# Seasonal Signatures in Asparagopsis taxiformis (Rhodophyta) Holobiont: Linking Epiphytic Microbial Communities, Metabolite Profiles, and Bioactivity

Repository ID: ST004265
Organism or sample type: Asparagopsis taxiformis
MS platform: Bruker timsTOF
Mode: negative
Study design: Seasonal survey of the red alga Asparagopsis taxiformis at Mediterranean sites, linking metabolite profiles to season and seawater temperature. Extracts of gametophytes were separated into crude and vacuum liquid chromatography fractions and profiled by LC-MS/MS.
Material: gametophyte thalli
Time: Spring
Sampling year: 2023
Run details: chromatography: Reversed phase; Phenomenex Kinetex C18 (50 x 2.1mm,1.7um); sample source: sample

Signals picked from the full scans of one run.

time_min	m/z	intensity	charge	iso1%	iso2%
7.09	578.8414	4.0e3	-	-	-
7.09	459.1001	3.8e3	-	-	-
7.09	514.8154	2.5e3	-	-	-
7.09	499.0342	2.0e3	-	-	-
7.09	274.1823	1.8e3	-	-	-
7.09	638.8622	1.8e3	-	-	-
7.09	706.7535	1.6e3	-	-	-
7.09	642.7290	1.4e3	-	-	-
7.11	658.7675	4.1e3	-	-	-
7.11	660.7660	4.0e3	-	-	-
7.11	423.6609	2.0e3	-	-	-
7.11	884.8529	1.5e3	-	-	-
7.13	842.8417	2.2e3	-	-	-
7.13	178.8447	2.2e3	-	-	-
7.13	252.7521	1.7e3	-	-	-
7.13	138.9226	1.7e3	-	-	-
7.13	552.6299	1.2e3	-	-	-
7.15	736.9116	2.6e3	-	-	-
7.15	250.7545	2.2e3	-	-	-
7.15	194.0827	1.8e3	-	-	-
7.15	564.7577	1.6e3	-	-	-
7.17	378.7475	4.5e3	-	-	-
7.17	351.0470	3.4e3	-	-	-
7.17	419.3534	2.8e3	-	-	-
7.17	312.8241	1.8e3	-	-	-
7.17	664.6245	1.1e3	-	-	-
7.19	380.7453	4.8e3	-	-	-
7.19	622.4868	3.3e3	-	-	-
7.19	614.4957	3.2e3	-	-	-
7.19	340.7236	2.4e3	-	-	-
7.19	694.5177	2.3e3	-	-	-
7.19	648.5522	2.1e3	-	-	-
7.19	338.7261	2.1e3	-	-	-
7.19	552.8346	1.7e3	-	-	-
7.21	458.6384	5.2e3	-	-	-
7.21	454.6425	5.0e3	-	-	-
7.21	261.1502	2.1e3	-	-	-
7.21	646.5550	1.9e3	-	-	-
7.21	696.5159	1.8e3	-	-	-
7.21	596.5805	1.7e3	-	-	-
7.21	550.8358	1.6e3	-	-	-
7.23	352.7506	5.9e3	-	-	-
7.23	575.7321	3.0e3	-	-	-
7.23	319.2297	2.3e3	-	-	-
7.23	348.7555	2.1e3	-	-	-
7.23	354.7486	2.0e3	-	-	-
7.23	176.9016	2.0e3	-	-	-
7.23	568.7843	1.9e3	-	-	-
7.23	730.9254	1.5e3	-	-	-
7.23	578.6145	1.5e3	-	-	-
7.25	640.5300	4.0e3	-	-	-
7.25	738.4657	3.9e3	-	-	-
7.25	664.4802	3.6e3	-	-	-
7.25	740.4636	3.5e3	-	-	-
7.25	666.4772	3.0e3	-	-	-
7.25	638.5308	2.8e3	-	-	-
7.25	742.4622	2.1e3	-	-	-
7.25	385.2045	2.0e3	-	-	-
7.25	118.9118	1.5e3	-	-	-
7.25	576.6153	1.5e3	-	-	-
7.25	136.8779	1.5e3	-	-	-
7.27	642.5281	2.6e3	-	-	-
7.27	708.5726	2.3e3	-	-	-
7.27	736.4673	2.1e3	-	-	-
7.27	706.5757	1.8e3	-	-	-
7.27	230.8316	1.3e3	-	-	-
7.27	494.6757	1.1e3	-	-	-
7.29	335.2236	5.3e3	-	-	-
7.29	715.9331	3.4e3	-	-	-
7.29	860.8522	2.3e3	-	-	-
7.29	128.9331	2.1e3	-	-	-
7.29	610.6368	1.9e3	-	-	-
7.29	710.5711	1.9e3	-	-	-
7.29	388.6701	1.8e3	-	-	-
7.29	418.7797	1.8e3	-	-	-
7.29	380.6775	1.8e3	-	-	-
7.29	416.7809	1.7e3	-	-	-
7.31	317.0050	2.6e3	-	-	-
7.31	352.9819	2.4e3	-	-	-
7.31	312.9146	1.5e3	-	-	-
7.31	188.9056	1.1e3	-	-	-
7.32	638.7946	1.8e3	-	-	-
7.32	219.1399	1.6e3	-	-	-
7.32	596.7234	1.0e3	-	-	-
7.34	122.9678	5.1e3	-	-	-
7.34	299.2596	2.5e3	-	-	-
7.36	440.6999	2.5e3	-	-	-
7.36	359.7849	2.2e3	-	-	-
7.36	400.8677	1.2e3	-	-	-
7.38	417.3383	3.7e3	-	-	-
7.38	283.2289	3.4e3	-	-	-
7.38	666.7034	3.2e3	-	-	-
7.38	491.3395	2.8e3	-	-	-
7.38	437.3644	2.7e3	-	-	-
7.38	398.9293	2.4e3	-	-	-
7.38	386.6889	1.4e3	-	-	-
7.38	690.9304	1.1e3	-	-	-
7.40	584.7788	3.5e3	-	-	-
7.40	664.7052	3.3e3	-	-	-
7.40	582.7804	3.0e3	-	-	-
7.40	126.9362	2.6e3	-	-	-
7.41	541.1006	3.8e3	-	-	-
7.41	461.1738	3.1e3	-	-	-
7.41	384.7948	2.9e3	-	-	-
7.41	459.1762	2.7e3	-	-	-
7.41	543.0991	2.5e3	-	-	-
7.41	347.2967	2.5e3	-	-	-
7.41	386.7929	2.3e3	-	-	-
7.41	539.1027	2.2e3	-	-	-
7.41	908.3497	1.9e3	-	-	-
7.41	478.7375	1.9e3	-	-	-
7.41	621.0266	1.7e3	-	-	-
7.43	668.9464	2.5e3	-	-	-
7.43	480.7352	2.4e3	-	-	-
7.43	666.9436	2.3e3	-	-	-
7.43	623.0254	1.8e3	-	-	-
7.43	670.9576	1.7e3	-	-	-
7.45	653.3027	5.3e3	1	33	-
7.45	423.1410	4.8e3	-	-	-
7.45	421.1028	4.4e3	-	-	-
7.45	872.8525	2.2e3	-	-	-
7.47	526.6833	5.1e3	-	-	-
7.47	522.6870	5.1e3	-	-	-
7.47	423.1007	4.0e3	-	-	-
7.47	426.7467	3.3e3	-	-	-
7.47	432.7405	3.1e3	-	-	-
7.47	496.7664	2.5e3	-	-	-
7.47	587.0176	2.3e3	-	-	-
7.47	570.6726	2.2e3	-	-	-
7.47	572.6708	2.1e3	-	-	-
7.49	469.1234	3.2e3	-	-	-
7.49	315.2546	1.7e3	-	-	-
7.49	464.6673	1.5e3	-	-	-
7.49	608.9963	1.3e3	-	-	-
7.49	640.7666	1.3e3	-	-	-
7.51	252.8336	5.5e3	-	-	-
7.51	606.9991	3.9e3	-	-	-
7.51	334.7579	3.8e3	-	-	-
7.51	332.7593	3.5e3	-	-	-
7.51	250.8357	3.0e3	-	-	-
7.51	254.8315	2.8e3	-	-	-
7.51	428.6991	2.8e3	-	-	-
7.51	636.7725	1.4e3	-	-	-
7.53	540.7158	4.0e3	-	-	-
7.53	605.7438	3.9e3	-	-	-
7.53	538.7174	2.7e3	-	-	-
7.53	542.7148	2.7e3	-	-	-
7.53	606.6429	2.5e3	-	-	-
7.53	604.6484	2.3e3	-	-	-
7.53	688.9238	1.7e3	-	-	-
7.53	162.9603	1.6e3	-	-	-
7.55	608.6396	2.4e3	-	-	-
7.55	607.7406	2.1e3	-	-	-
7.55	442.6613	1.7e3	-	-	-
7.55	682.7163	1.4e3	-	-	-
7.55	600.7924	1.2e3	-	-	-
7.57	354.9977	5.6e3	-	-	-
7.57	450.7423	4.1e3	-	-	-
7.57	278.8308	4.0e3	-	-	-
7.57	319.0209	3.3e3	-	-	-
7.57	282.8268	3.1e3	-	-	-
7.57	752.9212	2.8e3	-	-	-
7.57	844.8590	2.7e3	-	-	-
7.57	440.6640	2.6e3	-	-	-
7.57	438.6657	1.7e3	-	-	-
7.59	452.7404	4.3e3	-	-	-
7.59	738.9273	3.5e3	-	-	-
7.59	444.7961	1.9e3	-	-	-
7.63	569.6230	2.4e3	-	-	-
7.63	646.5534	1.2e3	-	-	-
7.66	377.1703	4.0e3	-	-	-
7.66	313.2392	4.0e3	-	-	-
7.66	244.8285	3.9e3	-	-	-
7.66	401.1505	3.8e3	-	-	-
7.66	379.1687	3.7e3	-	-	-
7.66	399.1528	3.5e3	-	-	-
7.66	398.9472	2.9e3	-	-	-
7.66	400.9452	2.7e3	-	-	-
7.66	246.8261	2.2e3	-	-	-
7.66	242.8308	2.0e3	-	-	-
7.66	367.2295	1.6e3	-	-	-
7.70	476.3429	2.2e3	-	-	-
7.70	140.9786	1.8e3	-	-	-
7.72	312.8232	1.2e3	-	-	-
7.73	876.8028	4.7e3	-	-	-
7.73	353.7791	4.6e3	-	-	-
7.73	878.8018	1.9e3	-	-	-
7.73	499.3108	1.8e3	-	-	-
7.75	768.8736	3.0e3	-	-	-
7.75	336.0283	1.8e3	-	-	-
7.77	534.7874	2.6e3	-	-	-
7.77	532.7899	2.0e3	-	-	-
7.77	290.7763	1.6e3	-	-	-
7.77	794.8548	1.5e3	-	-	-
7.79	782.9326	3.2e3	-	-	-
7.79	884.8531	2.5e3	-	-	-
7.79	470.7240	2.0e3	-	-	-
7.81	746.9560	5.3e3	1	20	-
7.81	516.6710	3.2e3	-	-	-
7.81	453.1884	2.9e3	-	-	-
7.81	518.6695	2.2e3	-	-	-
7.81	514.6724	1.9e3	-	-	-
7.81	103.0037	1.1e3	-	-	-
7.84	826.8822	5.5e3	-	-	-
7.84	828.8806	5.1e3	-	-	-
7.84	263.1663	3.1e3	-	-	-
7.84	208.9088	2.7e3	-	-	-
7.84	507.1601	2.1e3	-	-	-
7.84	509.1138	1.8e3	-	-	-
7.84	246.8258	1.2e3	-	-	-
7.86	507.0813	5.2e3	-	-	-
7.86	505.0846	5.1e3	-	-	-
7.86	562.6186	3.7e3	-	-	-
7.86	184.8641	3.5e3	-	-	-
7.86	690.9390	3.5e3	-	-	-
7.86	553.1035	3.5e3	-	-	-
7.86	529.0633	3.4e3	-	-	-
7.86	483.1153	3.3e3	-	-	-
7.86	527.0656	3.2e3	-	-	-
7.86	688.9416	3.1e3	-	-	-
7.86	466.3294	3.0e3	-	-	-
7.86	420.8677	2.9e3	-	-	-
7.86	575.0512	2.7e3	-	-	-
7.86	418.8699	2.6e3	-	-	-
7.86	461.1342	2.1e3	-	-	-
7.86	186.8613	1.5e3	-	-	-
7.86	575.0854	1.5e3	-	-	-
7.86	593.0958	1.4e3	-	-	-
7.88	309.2445	4.2e3	-	-	-
7.88	630.9969	1.8e3	-	-	-
7.88	114.9344	1.4e3	-	-	-
7.90	391.2497	3.4e3	-	-	-
7.90	170.8859	2.8e3	-	-	-
7.90	247.1711	2.7e3	-	-	-
7.90	672.5931	1.7e3	-	-	-
7.93	594.6649	4.8e3	-	-	-
7.93	588.6702	4.2e3	-	-	-
7.93	172.8835	3.2e3	-	-	-
7.93	456.6762	2.0e3	-	-	-
7.93	134.8950	1.7e3	-	-	-
7.93	694.5017	1.5e3	-	-	-
7.93	419.2809	1.5e3	-	-	-
7.93	306.8208	1.4e3	-	-	-
7.93	656.5853	1.2e3	-	-	-
7.95	546.6195	4.8e3	-	-	-
7.95	117.9289	3.1e3	-	-	-
7.95	464.6673	2.1e3	-	-	-
7.95	414.7485	1.8e3	-	-	-
7.95	652.5878	1.7e3	-	-	-
7.95	492.6776	1.6e3	-	-	-
7.97	552.6124	5.0e3	-	-	-
7.97	307.8315	2.7e3	-	-	-
7.97	654.5854	2.1e3	-	-	-
7.97	572.6627	2.0e3	-	-	-
7.97	596.7950	1.8e3	-	-	-
7.97	574.6605	1.8e3	-	-	-
7.97	334.8971	1.6e3	-	-	-
7.97	309.8287	1.6e3	-	-	-
7.97	600.7916	1.5e3	-	-	-
7.97	532.6494	1.4e3	-	-	-
7.99	598.5604	5.1e3	-	-	-
7.99	512.7581	4.1e3	-	-	-
7.99	674.4914	2.4e3	-	-	-
7.99	514.6571	2.2e3	-	-	-
7.99	416.7809	2.1e3	-	-	-
7.99	516.6562	2.1e3	-	-	-
7.99	676.4899	2.0e3	-	-	-
7.99	418.7792	2.0e3	-	-	-
7.99	494.6760	2.0e3	-	-	-
7.99	672.4934	1.9e3	-	-	-
7.99	634.7615	1.2e3	-	-	-
8.02	309.2060	6.0e3	-	-	-
8.02	295.1901	5.7e3	-	-	-
8.02	355.7771	5.5e3	-	-	-
8.02	267.1952	5.4e3	-	-	-
8.02	718.4409	4.7e3	-	-	-
8.02	578.5975	4.1e3	-	-	-
8.02	236.7564	4.1e3	-	-	-
8.02	558.6061	3.8e3	-	-	-
8.02	572.6034	3.8e3	-	-	-
8.02	350.7709	3.7e3	-	-	-
8.02	242.7504	3.7e3	-	-	-
8.02	700.5332	3.6e3	-	-	-
8.02	632.5212	3.5e3	-	-	-
8.02	560.6048	3.4e3	-	-	-
8.02	698.5361	3.1e3	-	-	-
8.02	696.5371	2.7e3	-	-	-
8.02	618.6091	2.6e3	-	-	-
8.02	616.6120	2.5e3	-	-	-
8.02	722.4373	2.5e3	-	-	-
8.02	556.6077	2.2e3	-	-	-
8.02	412.7499	1.9e3	-	-	-
8.02	534.4102	1.4e3	-	-	-
8.02	166.8978	1.3e3	-	-	-
8.02	242.8306	1.2e3	-	-	-
8.04	720.4387	4.3e3	-	-	-
8.04	766.4283	2.5e3	-	-	-
8.04	534.7792	2.2e3	-	-	-
8.04	366.1667	1.9e3	-	-	-
8.07	353.2344	4.2e3	-	-	-
8.07	370.6757	2.0e3	-	-	-
8.07	678.6860	1.5e3	-	-	-
8.09	240.7929	5.1e3	-	-	-
8.09	433.1234	3.6e3	-	-	-
8.09	920.7538	2.7e3	-	-	-
8.09	922.7524	2.5e3	-	-	-
8.09	578.7271	2.1e3	-	-	-
8.09	374.6712	1.9e3	-	-	-
8.09	800.9672	1.8e3	-	-	-
8.12	488.9706	5.3e3	-	-	-
8.12	474.9550	4.9e3	-	-	-
8.12	776.9225	4.7e3	-	-	-
8.12	822.8698	4.4e3	-	-	-
8.12	820.8729	3.8e3	-	-	-
8.12	335.2235	2.0e3	-	-	-
8.12	244.7880	2.0e3	-	-	-
8.12	778.9201	1.9e3	-	-	-
8.12	380.7136	1.0e3	-	-	-
8.14	393.2654	3.6e3	-	-	-
8.14	868.8589	2.3e3	-	-	-
8.14	138.8755	2.2e3	-	-	-
8.17	265.2184	2.2e3	-	-	-
8.17	341.2345	2.0e3	-	-	-
8.21	696.5207	3.4e3	-	-	-
8.21	670.5408	1.9e3	-	-	-
8.21	588.6166	1.9e3	-	-	-
8.21	662.7086	1.4e3	-	-	-
8.23	442.9025	1.7e3	-	-	-
8.23	660.7089	1.6e3	-	-	-
8.23	335.2598	1.4e3	-	-	-
8.25	329.2130	5.7e3	-	-	-
8.25	694.5226	2.4e3	-	-	-
8.25	443.1429	2.0e3	-	-	-
8.25	748.9720	1.9e3	-	-	-
8.27	732.8963	5.3e3	-	-	-
8.27	325.8845	5.1e3	-	-	-
8.27	321.8886	5.0e3	-	-	-
8.27	335.2227	2.1e3	-	-	-
8.27	346.7397	2.1e3	-	-	-
8.27	702.7015	1.9e3	-	-	-
8.27	348.7377	1.9e3	-	-	-
8.27	734.8931	1.6e3	-	-	-
8.27	768.8731	1.2e3	-	-	-
8.27	792.8421	1.1e3	-	-	-
8.30	293.2105	2.5e3	-	-	-
8.30	321.2059	2.2e3	-	-	-
8.30	712.9151	2.2e3	-	-	-
8.30	271.2285	1.6e3	-	-	-
8.30	559.4232	1.5e3	-	-	-
8.34	826.8662	1.7e3	-	-	-
8.36	644.6972	3.9e3	-	-	-
8.36	566.7690	3.1e3	-	-	-
8.36	650.6916	3.1e3	-	-	-
8.39	535.1706	5.2e3	-	-	-
8.39	499.1936	5.0e3	-	-	-
8.39	559.2154	4.8e3	-	-	-
8.39	545.1998	3.5e3	-	-	-
8.39	433.3330	3.1e3	-	-	-
8.39	581.1187	2.6e3	-	-	-
8.39	318.8987	2.3e3	-	-	-
8.41	337.2392	2.9e3	-	-	-
8.41	579.1206	2.5e3	-	-	-
8.41	537.1679	2.1e3	-	-	-
8.41	166.8981	1.4e3	-	-	-
8.41	469.2402	1.2e3	-	-	-
8.43	383.7439	4.8e3	-	-	-
8.43	325.2762	1.8e3	-	-	-
8.43	824.8680	1.7e3	-	-	-
8.43	714.9664	1.5e3	-	-	-
8.45	293.0555	4.9e3	-	-	-
8.45	295.0537	4.4e3	-	-	-
8.45	210.8880	3.9e3	-	-	-
8.45	250.7544	2.1e3	-	-	-
8.45	595.0206	1.9e3	-	-	-
8.48	325.0819	5.5e3	-	-	-
8.48	327.0795	4.3e3	-	-	-
8.48	219.1760	4.3e3	-	-	-
8.48	252.7523	2.4e3	-	-	-
8.48	608.6442	1.9e3	-	-	-
8.50	571.5138	4.7e3	-	-	-
8.50	908.8300	4.4e3	1	31	42
8.50	320.8966	3.9e3	-	-	-
8.50	800.8977	3.4e3	-	-	-
8.50	528.7169	3.3e3	-	-	-
8.50	309.2056	2.9e3	-	-	-
8.50	802.8969	2.4e3	-	-	-
8.50	844.8487	2.3e3	-	-	-
8.50	322.8942	2.3e3	-	-	-
8.50	954.7751	2.3e3	-	-	-
8.50	742.9610	1.8e3	-	-	-
8.50	621.2675	1.4e3	-	-	-
8.52	479.6759	4.5e3	-	-	-
8.52	477.6782	4.5e3	-	-	-
8.52	764.9219	4.5e3	-	-	-
8.52	846.8469	2.5e3	-	-	-
8.52	952.7783	2.1e3	-	-	-
8.52	932.8734	1.9e3	-	-	-
8.52	1000.7660	1.6e3	-	-	-
8.52	766.9195	1.6e3	-	-	-
8.54	918.8583	2.6e3	-	-	-
